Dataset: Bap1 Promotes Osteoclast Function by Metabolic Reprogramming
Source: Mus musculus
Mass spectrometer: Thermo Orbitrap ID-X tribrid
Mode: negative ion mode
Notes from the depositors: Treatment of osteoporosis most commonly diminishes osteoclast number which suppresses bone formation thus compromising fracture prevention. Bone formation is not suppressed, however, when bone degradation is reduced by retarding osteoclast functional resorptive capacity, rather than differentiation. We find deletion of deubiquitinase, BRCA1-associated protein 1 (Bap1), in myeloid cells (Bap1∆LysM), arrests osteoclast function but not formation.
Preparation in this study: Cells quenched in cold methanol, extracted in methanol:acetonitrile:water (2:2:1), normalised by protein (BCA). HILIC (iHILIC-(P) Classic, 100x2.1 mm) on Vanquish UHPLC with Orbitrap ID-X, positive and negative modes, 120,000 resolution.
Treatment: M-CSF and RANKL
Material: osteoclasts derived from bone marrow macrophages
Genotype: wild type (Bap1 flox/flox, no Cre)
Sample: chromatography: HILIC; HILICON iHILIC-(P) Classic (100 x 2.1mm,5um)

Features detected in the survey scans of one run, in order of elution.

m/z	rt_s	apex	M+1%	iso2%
500.052	334	3.5e4	-	-
249.015	334	1.0e4	-	-
874.086	334	9.7e3	54	-
304.070	334	8.5e3	-	-
124.422	334	5.0e3	-	-
521.037	334	4.6e3	-	-
123.595	334	4.4e3	-	-
123.998	335	1.4e4	-	-
124.017	335	1.3e4	-	-
249.031	335	7.5e3	-	-
521.030	335	6.2e3	-	-
108.046	335	4.0e3	-	-
249.034	335	3.9e3	-	-
470.226	335	2.9e3	-	-
123.988	335	2.5e3	-	-
123.974	337	4.6e3	-	-
171.041	337	4.3e3	-	-
116.929	339	4.5e4	-	-
721.103	339	4.1e4	-	-
721.093	339	2.9e4	33	-
164.000	339	7.6e3	-	-
166.062	339	7.6e3	-	-
223.932	339	1.8e3	-	-
76.970	340	2.4e4	-	-
80.965	340	2.1e4	-	-
173.497	340	1.9e4	-	-
345.214	340	1.6e4	-	-
372.165	340	9.7e3	-	-
335.096	340	7.1e3	-	-
286.061	340	6.4e3	-	-
598.084	340	5.5e3	-	-
207.990	340	5.4e3	-	-
286.189	340	4.8e3	-	-
120.057	340	4.7e3	-	-
69.009	340	2.8e3	-	-
101.024	342	4.4e4	-	-
161.045	342	4.3e4	4	-
596.087	342	3.8e4	-	-
147.030	342	3.6e4	-	-
304.071	342	3.6e4	-	-
818.136	342	3.2e4	34	-
143.035	342	3.2e4	-	-
134.895	342	3.2e4	-	-
95.980	342	2.5e4	-	-
372.225	342	2.2e4	24	-
445.982	342	2.2e4	-	-
458.048	342	1.9e4	-	-
126.905	342	1.8e4	-	-
145.051	342	1.7e4	-	-
86.514	342	1.2e4	-	-
152.002	342	1.2e4	-	-
281.249	342	1.2e4	22	-
88.004	342	1.2e4	-	-
86.515	342	1.1e4	-	-
258.183	342	1.0e4	-	-
136.892	342	9.7e3	-	-
117.929	342	9.6e3	-	-
329.194	342	8.7e3	-	-
424.034	342	8.1e3	-	-
278.981	342	7.6e3	-	-
85.030	342	7.5e3	-	-
493.053	342	6.6e3	-	-
414.247	342	6.6e3	-	-
157.123	342	6.5e3	-	-
136.040	342	5.5e3	-	-
96.985	342	5.5e3	-	-
171.103	342	5.1e3	-	-
260.024	342	5.1e3	-	-
149.046	342	5.1e3	-	-
196.895	342	5.0e3	-	-
185.082	342	5.0e3	-	-
175.047	342	4.8e3	-	-
425.840	342	4.8e3	-	-
269.249	342	4.7e3	-	-
210.911	342	4.7e3	-	-
125.036	342	4.6e3	-	-
77.014	342	4.4e3	-	-
84.009	342	4.2e3	-	-
221.155	342	4.0e3	-	-
170.997	342	3.9e3	-	-
169.098	342	3.7e3	-	-
171.066	342	3.5e3	-	-
297.243	342	3.4e3	-	-
146.025	342	3.4e3	-	-
120.067	342	3.4e3	-	-
107.025	342	3.3e3	-	-
68.996	342	3.2e3	-	-
597.083	342	3.1e3	-	-
135.895	342	2.9e3	-	-
400.231	342	2.6e3	-	-
118.030	342	2.6e3	-	-
242.176	342	2.4e3	-	-
171.139	342	2.1e3	-	-
118.993	342	2.1e3	-	-
346.070	344	4.2e4	11	-
166.054	344	3.7e4	-	-
78.959	344	3.5e4	-	-
113.024	344	3.5e4	-	-
244.167	344	3.1e4	-	-
71.014	344	2.9e4	-	-
